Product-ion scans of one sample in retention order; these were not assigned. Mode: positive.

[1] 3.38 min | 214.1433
#,M/Z,Int.
1,214.143,0.12
2,196.133,1.00
3,178.122,0.11
4,126.091,0.40
5,83.086,0.07

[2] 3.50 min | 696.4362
#,M/Z,Int.
1,696.436,0.29
2,679.410,0.38
3,283.175,0.03
4,221.138,0.07
5,177.112,0.31
6,175.096,0.06
7,133.086,0.92
8,131.070,0.07
9,89.060,1.00
10,87.045,0.18

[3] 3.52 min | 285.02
#,M/Z,Int.
1,285.020,0.36
2,156.011,1.00
3,130.017,0.03
4,108.045,0.12
5,92.050,0.08

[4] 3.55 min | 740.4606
#,M/Z,Int.
1,740.463,0.26
2,723.436,0.27
3,221.138,0.06
4,177.112,0.29
5,175.096,0.05
6,133.086,0.87
7,131.070,0.07
8,117.091,0.03
9,89.060,1.00
10,87.045,0.18

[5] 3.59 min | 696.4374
#,M/Z,Int.
1,696.437,0.37
2,679.410,0.40
3,283.175,0.04
4,221.138,0.09
5,177.112,0.32
6,175.096,0.06
7,133.086,0.95
8,131.070,0.08
9,89.060,1.00
10,87.045,0.17

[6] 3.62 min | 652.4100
#,M/Z,Int.
1,652.411,0.35
2,635.384,0.46
3,221.138,0.08
4,177.112,0.35
5,133.086,0.87
6,89.060,1.00
7,87.045,0.18
8,83.050,0.12
9,81.034,0.12
10,79.055,0.08

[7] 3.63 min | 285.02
#,M/Z,Int.
1,285.020,0.38
2,156.011,1.00
3,130.017,0.02
4,108.045,0.12
5,92.050,0.05

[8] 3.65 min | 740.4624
#,M/Z,Int.
1,740.464,0.30
2,723.437,0.28
3,221.137,0.07
4,177.112,0.35
5,175.097,0.08
6,133.086,0.93
7,131.070,0.08
8,89.060,1.00
9,87.045,0.19
10,81.034,0.06

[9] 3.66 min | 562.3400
#,M/Z,Int.
1,562.343,0.20
2,545.316,0.26
3,239.149,0.03
4,219.122,0.09
5,177.112,0.14
6,175.096,0.03
7,133.086,0.39
8,131.070,0.06
9,89.060,0.41
10,87.045,1.00

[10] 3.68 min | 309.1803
#,M/Z,Int.
1,309.181,0.20
2,291.170,1.00
3,184.097,0.15
4,166.086,0.26
5,126.091,0.65
6,117.055,0.03
7,89.060,0.02
8,83.086,0.10

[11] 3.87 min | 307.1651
#,M/Z,Int.
1,307.165,0.50
2,290.138,0.56
3,289.154,1.00
4,272.128,0.46
5,244.133,0.12
6,164.070,0.11
7,150.055,0.33
8,140.107,0.10
9,138.091,0.16
10,122.060,0.08

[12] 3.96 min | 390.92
#,M/Z,Int.
1,373.128,0.05
2,355.117,0.45
3,313.107,0.15
4,199.125,0.05
5,177.112,0.09
6,167.034,0.25
7,149.023,1.00
8,133.086,0.18
9,102.068,0.05
10,89.060,0.18

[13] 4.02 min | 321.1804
#,M/Z,Int.
1,321.180,0.52
2,303.170,0.82
3,293.185,0.23
4,275.175,0.63
5,196.097,0.33
6,178.086,0.53
7,168.102,1.00
8,150.091,0.49
9,126.091,0.25
10,108.081,0.20

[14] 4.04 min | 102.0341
#,M/Z,Int.
1,97.029,0.03
2,88.024,0.53
3,79.018,1.00

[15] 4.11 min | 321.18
#,M/Z,Int.
1,321.181,0.62
2,303.170,0.93
3,293.186,0.25
4,275.175,0.65
5,215.128,0.41
6,196.097,0.38
7,178.086,0.58
8,168.102,1.00
9,150.091,0.49
10,126.091,0.21

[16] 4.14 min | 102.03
#,M/Z,Int.
1,88.024,0.47
2,79.018,1.00

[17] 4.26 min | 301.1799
#,M/Z,Int.
1,301.179,0.98
2,283.169,1.00
3,265.158,0.61
4,201.127,0.54
5,187.112,0.24
6,173.096,0.42
7,149.096,0.30
8,147.080,0.31
9,121.065,0.68
10,97.065,0.20

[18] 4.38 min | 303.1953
#,M/Z,Int.
1,303.195,0.69
2,285.185,0.54
3,267.174,0.05
4,257.190,1.00
5,245.153,0.10
6,239.179,0.33
7,227.143,0.23
8,199.148,0.19
9,159.117,0.10
10,117.070,0.10

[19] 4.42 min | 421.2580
#,M/Z,Int.
1,421.260,0.09
2,385.237,0.93
3,367.227,1.00
4,349.216,0.45
5,321.221,0.08
6,161.096,0.17
7,159.117,0.11
8,147.117,0.11
9,145.101,0.19
10,89.060,0.09

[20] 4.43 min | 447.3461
#,M/Z,Int.
1,429.319,1.00
2,177.112,0.02
3,133.086,0.13
4,124.081,0.03
5,102.068,0.06
6,89.060,0.16
7,87.045,0.02
8,80.055,0.02

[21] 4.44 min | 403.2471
#,M/Z,Int.
1,385.237,1.00
2,367.226,0.88
3,349.216,0.44
4,331.205,0.10
5,321.220,0.05
6,245.153,0.05
7,243.138,0.10
8,161.096,0.15
9,147.117,0.17
10,145.101,0.15

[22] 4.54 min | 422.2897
#,M/Z,Int.
1,422.294,0.06
2,405.265,0.47
3,387.253,1.00
4,369.242,0.32
5,351.231,0.17
6,341.247,0.14
7,333.221,0.06
8,323.237,0.29
9,145.101,0.05
10,85.065,0.04

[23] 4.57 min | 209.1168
#,M/Z,Int.
1,209.117,0.05
2,163.112,0.05
3,149.132,0.03
4,149.096,0.11
5,135.080,1.00
6,131.086,0.09
7,121.101,0.04
8,107.086,0.34
9,95.086,0.04
10,93.070,0.05

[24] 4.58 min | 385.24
#,M/Z,Int.
1,385.238,0.29
2,367.226,0.35
3,349.216,0.23
4,339.232,1.00
5,331.206,0.08
6,321.221,0.22
7,309.185,0.06
8,303.212,0.05
9,197.132,0.04
10,145.101,0.06

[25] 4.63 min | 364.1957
#,M/Z,Int.
1,311.221,0.03
2,293.211,0.03
3,287.148,0.07
4,227.128,1.00
5,167.107,0.35
6,149.096,0.48
7,131.086,0.04
8,121.101,0.08
9,107.086,0.35
10,105.070,0.02

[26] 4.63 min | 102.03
#,M/Z,Int.
1,88.024,0.48
2,79.018,1.00

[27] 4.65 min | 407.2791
#,M/Z,Int.
1,389.268,0.46
2,371.258,0.90
3,353.247,1.00
4,335.236,0.21
5,325.252,0.16
6,270.142,0.14
7,243.137,0.08
8,210.120,0.09
9,150.099,0.25
10,149.096,0.17

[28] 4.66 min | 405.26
#,M/Z,Int.
1,387.253,0.77
2,369.242,1.00
3,351.232,0.36
4,341.247,0.34
5,333.219,0.10
6,323.237,0.30
7,305.227,0.04
8,243.139,0.04
9,209.133,0.05
10,145.101,0.04

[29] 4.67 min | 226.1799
#,M/Z,Int.
1,226.180,1.00
2,198.186,0.06
3,181.159,0.08
4,180.175,0.45
5,173.133,0.06
6,163.148,0.20
7,107.086,0.06
8,95.086,0.07
9,83.086,0.07
10,81.070,0.08

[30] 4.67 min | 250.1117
#,M/Z,Int.
1,250.112,1.00
2,194.049,0.15
3,182.049,0.70

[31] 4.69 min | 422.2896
#,M/Z,Int.
1,422.290,0.04
2,405.263,0.59
3,387.253,1.00
4,369.242,0.72
5,351.231,0.41
6,341.247,0.07
7,333.221,0.09
8,323.236,0.04
9,245.154,0.03
10,243.138,0.05

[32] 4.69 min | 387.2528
#,M/Z,Int.
1,387.253,0.48
2,369.242,1.00
3,351.232,0.62
4,341.247,0.19
5,333.221,0.20
6,323.236,0.16
7,305.226,0.12
8,243.138,0.18
9,209.132,0.10
10,197.132,0.10

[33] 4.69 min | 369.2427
#,M/Z,Int.
1,369.242,1.00
2,351.232,0.39
3,333.221,0.12
4,323.237,0.03
5,309.185,0.04
6,269.153,0.03
7,245.153,0.06
8,243.138,0.07
9,227.143,0.04
10,209.132,0.04

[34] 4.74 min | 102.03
#,M/Z,Int.
1,97.029,0.03
2,88.024,0.51
3,79.018,1.00

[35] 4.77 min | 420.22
#,M/Z,Int.
1,385.092,0.04
2,343.175,0.19
3,283.154,1.00
4,237.075,0.03
5,223.133,0.34
6,193.049,0.06
7,163.112,0.29
8,145.101,0.11
9,121.101,0.04
10,105.070,0.04

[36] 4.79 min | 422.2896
#,M/Z,Int.
1,405.263,0.62
2,387.253,1.00
3,369.242,0.65
4,351.232,0.40
5,341.248,0.06
6,333.221,0.07
7,285.169,0.20
8,165.127,0.14
9,147.117,0.08
10,83.050,0.21

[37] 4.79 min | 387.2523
#,M/Z,Int.
1,387.253,0.52
2,369.242,1.00
3,351.232,0.65
4,341.247,0.19
5,333.220,0.19
6,323.236,0.21
7,305.226,0.08
8,243.138,0.17
9,209.132,0.12
10,147.117,0.09

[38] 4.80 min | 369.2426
#,M/Z,Int.
1,369.243,1.00
2,351.231,0.40
3,333.221,0.14
4,323.235,0.06
5,309.185,0.03
6,245.153,0.06
7,243.137,0.08
8,209.132,0.08
9,145.102,0.03
10,125.096,0.02

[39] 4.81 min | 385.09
#,M/Z,Int.
1,385.091,1.00
2,367.226,0.07
3,359.076,0.05
4,349.214,0.03
5,341.065,0.07
6,339.231,0.10
7,321.221,0.02
8,313.069,0.01
9,193.049,0.16
10,149.023,0.03

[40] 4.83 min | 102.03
#,M/Z,Int.
1,97.029,0.02
2,88.024,0.49
3,79.018,1.00

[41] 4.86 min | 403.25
#,M/Z,Int.
1,403.250,0.21
2,385.237,0.89
3,385.092,0.20
4,367.227,1.00
5,349.216,0.47
6,339.231,0.97
7,331.204,0.09
8,321.221,0.30
9,237.076,0.14
10,193.049,0.34

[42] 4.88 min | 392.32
#,M/Z,Int.
1,392.316,0.57
2,374.305,1.00
3,357.278,0.55
4,339.268,0.06
5,247.169,0.04
6,215.179,0.05
7,168.037,0.05
8,167.034,0.10
9,150.027,0.25
10,149.023,0.49

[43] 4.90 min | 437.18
#,M/Z,Int.
1,437.178,1.00
2,377.156,0.66
3,317.135,0.16
4,235.133,0.22
5,175.111,0.07
6,133.100,0.02
7,119.085,0.01
8,91.054,0.02

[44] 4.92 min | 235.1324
#,M/Z,Int.
1,235.133,0.93
2,175.112,1.00
3,157.101,0.21
4,142.078,0.23
5,133.101,0.50
6,131.085,0.33
7,117.070,0.19
8,105.071,0.21
9,91.055,0.16
10,81.034,0.17

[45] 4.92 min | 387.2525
#,M/Z,Int.
1,387.252,0.74
2,369.242,1.00
3,351.231,0.59
4,341.247,0.21
5,333.220,0.15
6,323.236,0.16
7,295.226,0.15
8,209.132,0.09
9,147.117,0.46
10,119.085,0.10

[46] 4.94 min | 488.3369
#,M/Z,Int.
1,488.337,1.00
2,470.327,0.07
3,428.315,0.64
4,410.305,0.12
5,399.291,0.02
6,381.279,0.10
7,271.205,0.11
8,161.132,0.02
9,89.060,0.02

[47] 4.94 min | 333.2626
#,M/Z,Int.
1,297.242,0.25
2,279.232,1.00
3,261.221,0.12
4,149.132,0.09
5,137.132,0.07
6,123.117,0.09
7,113.097,0.07
8,109.101,0.08
9,95.086,0.14
10,81.070,0.11

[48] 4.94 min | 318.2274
#,M/Z,Int.
1,301.201,0.15
2,283.190,0.37
3,265.179,0.35
4,247.169,0.06
5,237.185,1.00
6,219.174,0.24
7,201.163,0.22
8,139.075,0.06
9,135.117,0.06
10,95.086,0.06

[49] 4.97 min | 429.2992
#,M/Z,Int.
1,411.290,1.00
2,393.278,0.42
3,285.183,0.17
4,271.169,0.15
5,255.174,0.17
6,245.153,0.16
7,133.086,0.16
8,133.065,0.22
9,109.102,0.21
10,81.070,0.17

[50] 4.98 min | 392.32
#,M/Z,Int.
1,392.317,0.17
2,374.305,0.31
3,357.278,0.16
4,255.159,0.04
5,195.138,0.04
6,168.037,0.12
7,167.034,0.25
8,150.027,0.52
9,149.023,1.00
10,113.133,0.02

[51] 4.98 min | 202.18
#,M/Z,Int.
1,202.180,0.85
2,184.170,0.37
3,174.185,1.00
4,156.175,0.08

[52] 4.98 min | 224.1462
#,M/Z,Int.
1,224.144,0.05
2,219.141,0.03
3,201.130,0.94
4,200.972,0.06
5,155.975,0.04
6,151.079,0.09
7,133.068,1.00
8,115.058,0.04
9,95.016,0.23
10,77.006,0.11

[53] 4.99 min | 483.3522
#,M/Z,Int.
1,483.356,0.05
2,447.346,0.05
3,291.216,0.06
4,251.185,0.05
5,233.175,0.19
6,175.133,0.50
7,133.086,0.06
8,117.091,1.00
9,115.076,0.08
10,89.060,0.06

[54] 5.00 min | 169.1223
#,M/Z,Int.
1,133.101,0.48
2,123.117,0.19
3,109.101,1.00
4,109.065,0.13
5,107.086,0.31
6,105.070,0.23
7,91.055,0.13
8,85.102,0.15
9,85.029,0.21
10,81.070,0.48

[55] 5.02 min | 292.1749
#,M/Z,Int.
1,215.128,0.58
2,155.107,0.27
3,95.086,1.00

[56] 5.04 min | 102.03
#,M/Z,Int.
1,97.029,0.03
2,88.024,0.69
3,79.018,1.00

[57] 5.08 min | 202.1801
#,M/Z,Int.
1,202.180,0.41
2,184.169,0.34
3,174.185,1.00
4,156.175,0.06

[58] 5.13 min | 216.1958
#,M/Z,Int.
1,216.196,0.50
2,198.185,0.14
3,174.185,1.00
4,156.175,0.12
5,87.045,0.06

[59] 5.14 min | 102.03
#,M/Z,Int.
1,97.029,0.04
2,88.024,0.65
3,79.018,1.00

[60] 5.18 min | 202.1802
#,M/Z,Int.
1,202.180,0.53
2,184.169,0.35
3,174.185,1.00
4,156.174,0.06

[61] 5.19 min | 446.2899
#,M/Z,Int.
1,446.290,1.00
2,428.278,0.10
3,371.258,0.29
4,353.247,0.17
5,335.237,0.07
6,325.252,0.34
7,307.242,0.04
8,147.117,0.07
9,145.101,0.03
10,76.040,0.15

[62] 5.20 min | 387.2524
#,M/Z,Int.
1,387.253,0.95
2,369.242,1.00
3,351.232,0.58
4,341.247,0.55
5,333.221,0.17
6,323.237,0.16
7,221.081,0.10
8,163.112,0.10
9,147.117,0.17
10,145.101,0.14

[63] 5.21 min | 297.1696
#,M/Z,Int.
1,177.127,0.90
2,159.117,1.00
3,135.117,0.35
4,133.101,0.31
5,131.085,0.22
6,119.086,0.80
7,107.086,0.20
8,95.050,0.41
9,93.070,0.44
10,91.055,0.20

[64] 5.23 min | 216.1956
#,M/Z,Int.
1,216.196,0.83
2,199.169,0.26
3,198.185,0.22
4,174.185,1.00
5,156.175,0.13
6,155.143,0.08
7,95.086,0.06
8,87.045,0.07
9,85.102,0.05
10,81.070,0.05

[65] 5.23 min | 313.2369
#,M/Z,Int.
1,313.240,0.05
2,295.226,1.00
3,277.216,0.42
4,259.205,0.04
5,169.122,0.11
6,151.112,0.04
7,141.127,0.10
8,135.117,0.04
9,133.101,0.04
10,99.081,0.09

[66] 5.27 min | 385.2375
#,M/Z,Int.
1,385.234,0.13
2,367.226,1.00
3,349.215,0.36
4,331.205,0.27
5,321.221,0.37
6,187.148,0.11
7,173.096,0.22
8,147.080,0.18
9,135.080,0.24
10,121.065,0.20

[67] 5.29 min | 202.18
#,M/Z,Int.
1,202.180,0.55
2,184.169,0.38
3,174.185,1.00
4,156.175,0.05

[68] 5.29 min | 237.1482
#,M/Z,Int.
1,237.148,0.42
2,177.127,1.00
3,159.117,0.18
4,135.117,0.22
5,131.086,0.09
6,121.065,0.09
7,119.086,0.10
8,107.086,0.12
9,105.070,0.07
10,93.070,0.09

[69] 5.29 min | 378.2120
#,M/Z,Int.
1,301.164,0.47
2,241.143,0.12
3,181.122,0.08
4,163.148,0.02
5,163.112,0.02
6,135.117,0.02
7,121.101,1.00
8,93.070,0.24
9,79.055,0.21

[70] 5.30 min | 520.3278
#,M/Z,Int.
1,520.329,0.25
2,502.316,1.00
3,484.305,0.31
4,383.205,0.13
5,355.263,0.33
6,337.252,0.29
7,203.143,0.22
8,148.060,0.29
9,133.086,0.14
10,89.060,0.14

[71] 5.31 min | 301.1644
#,M/Z,Int.
1,283.170,0.02
2,181.122,0.03
3,165.091,0.04
4,139.112,0.02
5,121.101,1.00
6,93.070,0.39
7,79.055,0.30

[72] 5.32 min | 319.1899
#,M/Z,Int.
1,319.190,0.42
2,301.180,0.76
3,291.159,0.07
4,283.169,0.40
5,255.174,0.07
6,203.107,0.21
7,189.091,0.08
8,177.091,0.10
9,165.091,1.00
10,149.096,0.11

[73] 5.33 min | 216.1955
#,M/Z,Int.
1,216.196,0.68
2,198.185,0.21
3,188.201,0.07
4,174.185,1.00
5,156.174,0.10
6,90.055,0.02
7,87.044,0.05

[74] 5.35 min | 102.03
#,M/Z,Int.
1,97.029,0.03
2,88.024,0.62
3,79.018,1.00

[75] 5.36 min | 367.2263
#,M/Z,Int.
1,367.226,1.00
2,349.215,0.23
3,331.203,0.12
4,321.221,0.65
5,309.183,0.06
6,231.138,0.60
7,225.126,0.06
8,213.127,0.06
9,185.133,0.21
10,173.096,0.14

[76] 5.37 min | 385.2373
#,M/Z,Int.
1,385.237,1.00
2,367.226,0.46
3,349.216,0.12
4,331.204,0.05
5,321.221,0.15
6,231.138,0.19
7,213.127,0.12
8,185.132,0.03
9,173.096,0.04
10,161.096,0.04

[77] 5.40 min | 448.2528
#,M/Z,Int.
1,371.207,0.41
2,311.185,0.42
3,311.148,0.14
4,285.133,0.15
5,251.164,0.40
6,191.143,0.64
7,173.132,0.43
8,133.101,1.00
9,119.086,0.22
10,91.055,0.11

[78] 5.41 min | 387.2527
#,M/Z,Int.
1,387.252,0.14
2,369.242,1.00
3,351.231,0.28
4,333.221,0.10
5,323.236,0.64
6,305.226,0.06
7,209.132,0.04
8,145.101,0.05
9,109.065,0.07
10,97.065,0.10

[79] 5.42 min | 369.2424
#,M/Z,Int.
1,369.242,0.82
2,351.231,0.34
3,333.221,0.11
4,323.237,1.00
5,305.226,0.11
6,209.132,0.07
7,199.148,0.10
8,145.101,0.11
9,109.065,0.06
10,97.065,0.09

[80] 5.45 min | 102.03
#,M/Z,Int.
1,88.024,0.60
2,79.018,1.00

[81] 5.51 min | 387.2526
#,M/Z,Int.
1,387.253,0.22
2,369.242,1.00
3,351.232,0.28
4,333.220,0.07
5,323.236,0.64
6,305.226,0.05
7,147.117,0.08
8,145.101,0.04
9,109.065,0.08
10,97.065,0.09

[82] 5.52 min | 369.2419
#,M/Z,Int.
1,369.242,0.89
2,351.231,0.36
3,333.220,0.09
4,323.237,1.00
5,305.225,0.12
6,209.132,0.05
7,199.148,0.09
8,145.101,0.11
9,109.065,0.05
10,97.065,0.08

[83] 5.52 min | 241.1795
#,M/Z,Int.
1,241.180,1.00
2,223.169,0.04
3,199.169,0.04
4,181.159,0.35
5,177.164,0.06
6,141.127,0.44
7,123.117,0.08
8,121.101,0.07
9,95.086,0.03
10,81.070,0.12

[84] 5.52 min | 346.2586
#,M/Z,Int.
1,329.233,0.05
2,311.221,0.99
3,293.211,1.00
4,275.200,0.29
5,265.215,0.09
6,257.189,0.04
7,167.107,0.03
8,153.091,0.03
9,121.101,0.03

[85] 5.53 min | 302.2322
#,M/Z,Int.
1,302.231,0.17
2,267.195,0.07
3,249.185,0.03
4,203.180,0.03
5,190.107,0.24
6,189.163,0.03
7,172.097,1.00
8,165.163,0.03
9,165.127,0.03
10,154.086,0.20

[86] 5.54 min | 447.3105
#,M/Z,Int.
1,429.300,1.00
2,411.289,0.18
3,393.280,0.03
4,285.185,0.03
5,133.065,0.05
6,109.101,0.02

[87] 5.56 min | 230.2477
#,M/Z,Int.
1,230.248,1.00
2,212.237,0.03
3,212.200,0.03
4,212.165,0.01
5,188.201,0.03
6,174.185,0.38
7,156.174,0.07
8,101.060,0.04

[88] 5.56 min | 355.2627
#,M/Z,Int.
1,355.263,1.00
2,337.252,0.18
3,319.242,0.05
4,309.257,0.23
5,259.169,0.05
6,245.153,0.05
7,215.179,0.06
8,161.132,0.03
9,147.117,0.04
10,145.101,0.04

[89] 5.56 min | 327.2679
#,M/Z,Int.
1,327.268,1.00
2,309.257,0.23
3,215.179,0.05
4,201.164,0.05
5,199.148,0.02
6,175.148,0.02
7,163.148,0.02
8,161.132,0.13
9,149.133,0.04
10,147.117,0.07

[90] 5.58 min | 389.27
#,M/Z,Int.
1,389.268,1.00
2,371.258,0.34
3,353.247,0.24
4,335.236,0.14
5,325.252,0.05
6,317.226,0.02
7,307.241,0.02
8,147.117,0.03
9,109.065,0.12
10,97.065,0.11

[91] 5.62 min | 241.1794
#,M/Z,Int.
1,241.180,1.00
2,223.169,0.06
3,181.159,0.35
4,177.164,0.14
5,141.127,0.43
6,123.117,0.08
7,121.101,0.11
8,95.086,0.06
9,93.071,0.06
10,81.070,0.14

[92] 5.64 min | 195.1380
#,M/Z,Int.
1,195.138,0.38
2,167.143,0.53
3,151.148,0.24
4,149.132,0.63
5,139.075,0.40
6,125.096,0.31
7,111.081,0.36
8,109.101,1.00
9,95.086,0.34
10,93.070,0.12

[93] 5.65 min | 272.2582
#,M/Z,Int.
1,272.258,1.00
2,254.248,0.11
3,104.071,0.01
4,100.076,0.16
5,86.060,0.01

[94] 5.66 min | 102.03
#,M/Z,Int.
1,88.024,0.50
2,79.018,1.00

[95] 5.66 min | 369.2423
#,M/Z,Int.
1,369.242,0.66
2,351.232,0.49
3,333.221,0.12
4,323.237,1.00
5,305.226,0.19
6,243.138,0.06
7,199.148,0.07
8,197.132,0.08
9,145.101,0.24
10,95.086,0.05

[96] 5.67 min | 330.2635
#,M/Z,Int.
1,312.253,0.39
2,295.227,0.60
3,277.216,1.00
4,227.200,0.21
5,189.112,0.91
6,179.143,0.16
7,171.101,0.17
8,151.112,0.16
9,125.096,0.23
10,99.081,0.18

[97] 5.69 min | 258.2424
#,M/Z,Int.
1,258.243,1.00
2,240.232,0.06
3,228.232,0.05
4,212.237,0.03
5,210.221,0.02
6,198.222,0.01
7,118.086,0.12
8,90.055,0.02
9,88.076,0.03
10,86.061,0.03

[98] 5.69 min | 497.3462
#,M/Z,Int.
1,479.339,0.52
2,461.327,1.00
3,443.314,0.83
4,221.154,0.37
5,215.128,0.36
6,199.133,0.49
7,133.086,0.36
8,99.081,0.57
9,89.060,0.50
10,81.070,0.46

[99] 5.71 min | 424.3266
#,M/Z,Int.
1,407.300,0.48
2,389.268,0.07
3,233.175,0.09
4,215.163,0.11
5,175.133,0.16
6,157.122,1.00
7,117.091,0.15
8,115.076,0.19
9,101.097,0.07
10,99.081,0.29

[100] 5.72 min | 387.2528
#,M/Z,Int.
1,387.253,0.18
2,369.242,1.00
3,351.232,0.47
4,333.221,0.13
5,323.237,0.69
6,305.226,0.09
7,199.147,0.04
8,147.117,0.23
9,145.101,0.09
10,105.070,0.05

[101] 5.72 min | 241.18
#,M/Z,Int.
1,241.179,1.00
2,181.159,0.42
3,181.122,0.31
4,163.148,0.34
5,141.127,0.42
6,123.117,0.15
7,121.101,0.14
8,95.086,0.13
9,87.081,0.25
10,81.070,0.25

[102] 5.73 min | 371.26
#,M/Z,Int.
1,371.258,0.40
2,353.247,0.36
3,335.236,0.16
4,325.252,1.00
5,307.242,0.05
6,261.185,0.05
7,243.174,0.05
8,231.174,0.05
9,229.159,0.05
10,215.179,0.25

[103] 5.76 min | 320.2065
#,M/Z,Int.
1,243.159,0.50
2,183.138,0.17
3,123.117,1.00
4,81.070,0.23

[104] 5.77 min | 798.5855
#,M/Z,Int.
1,408.310,0.08
2,391.284,1.00
3,373.273,0.40
4,355.263,0.16
5,337.252,0.04
6,309.257,0.12

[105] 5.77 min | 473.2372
#,M/Z,Int.
1,233.153,0.10
2,173.132,1.00
3,145.101,0.15
4,131.086,0.17
5,119.086,0.03
6,117.070,0.11
7,95.086,0.03
8,93.070,0.03
9,91.055,0.03
10,79.055,0.03

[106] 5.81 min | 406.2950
#,M/Z,Int.
1,406.295,0.03
2,389.268,0.42
3,371.258,1.00
4,353.247,0.13
5,335.237,0.04
6,325.252,0.36
7,307.242,0.03
8,149.132,0.02
9,147.117,0.04

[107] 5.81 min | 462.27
#,M/Z,Int.
1,445.295,0.06
2,427.284,1.00
3,409.273,0.11
4,385.222,0.04
5,325.201,0.18
6,265.180,0.10
7,205.159,0.12
8,187.148,0.07
9,147.117,0.06
10,133.101,0.04

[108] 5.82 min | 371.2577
#,M/Z,Int.
1,371.257,0.64
2,353.247,0.26
3,335.236,0.12
4,325.252,1.00
5,307.241,0.12
6,199.148,0.05
7,165.127,0.08
8,161.132,0.05
9,147.116,0.39
10,145.101,0.14

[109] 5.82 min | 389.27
#,M/Z,Int.
1,389.268,0.05
2,371.258,1.00
3,353.247,0.25
4,335.236,0.09
5,325.252,0.77
6,307.242,0.08
7,213.164,0.03
8,165.127,0.04
9,147.117,0.16
10,145.101,0.06

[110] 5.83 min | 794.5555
#,M/Z,Int.
1,406.295,0.56
2,389.268,1.00
3,371.258,0.79
4,353.247,0.06
5,325.252,0.16

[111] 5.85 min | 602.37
#,M/Z,Int.
1,602.372,0.45
2,445.226,0.17
3,426.754,0.17
4,426.252,1.00
5,417.749,0.12
6,417.247,0.63
7,408.743,0.11
8,408.241,0.55
9,371.258,0.13
10,325.252,0.11

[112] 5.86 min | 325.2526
#,M/Z,Int.
1,325.252,1.00
2,307.242,0.13
3,255.210,0.02
4,215.179,0.03
5,213.164,0.02
6,199.148,0.03
7,165.127,0.03
8,161.132,0.02
9,147.117,0.20
10,145.101,0.08

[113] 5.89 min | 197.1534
#,M/Z,Int.
1,161.132,0.41
2,137.132,0.27
3,135.117,0.18
4,133.101,0.20
5,123.081,0.16
6,119.086,0.40
7,97.102,0.18
8,95.086,1.00
9,83.086,0.29
10,81.070,0.79

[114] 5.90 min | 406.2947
#,M/Z,Int.
1,406.295,0.03
2,389.268,0.41
3,371.258,1.00
4,353.247,0.13
5,335.236,0.04
6,325.252,0.38
7,307.241,0.03
8,147.117,0.05

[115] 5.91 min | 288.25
#,M/Z,Int.
1,288.253,0.46
2,270.243,0.04
3,227.200,0.20
4,106.087,1.00
5,88.076,0.38

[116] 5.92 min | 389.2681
#,M/Z,Int.
1,389.268,0.06
2,371.258,1.00
3,353.247,0.24
4,335.236,0.09
5,325.252,0.82
6,307.241,0.08
7,229.158,0.03
8,165.127,0.04
9,147.117,0.16
10,145.101,0.06

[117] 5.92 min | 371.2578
#,M/Z,Int.
1,371.258,0.76
2,353.247,0.27
3,335.237,0.13
4,325.252,1.00
5,307.242,0.12
6,199.148,0.05
7,165.127,0.06
8,161.132,0.04
9,147.117,0.30
10,145.101,0.11

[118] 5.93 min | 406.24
#,M/Z,Int.
1,389.268,0.46
2,371.258,1.00
3,353.247,0.11
4,335.236,0.04
5,329.195,0.03
6,325.252,0.33
7,307.241,0.03
8,149.132,0.10
9,147.117,0.03

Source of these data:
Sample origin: Homo sapiens
Instrument: Q Exactive
Study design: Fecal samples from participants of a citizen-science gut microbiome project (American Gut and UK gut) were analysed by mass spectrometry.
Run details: method: Q Exactive; material: feces
Title: AMG SeedGrant
MassIVE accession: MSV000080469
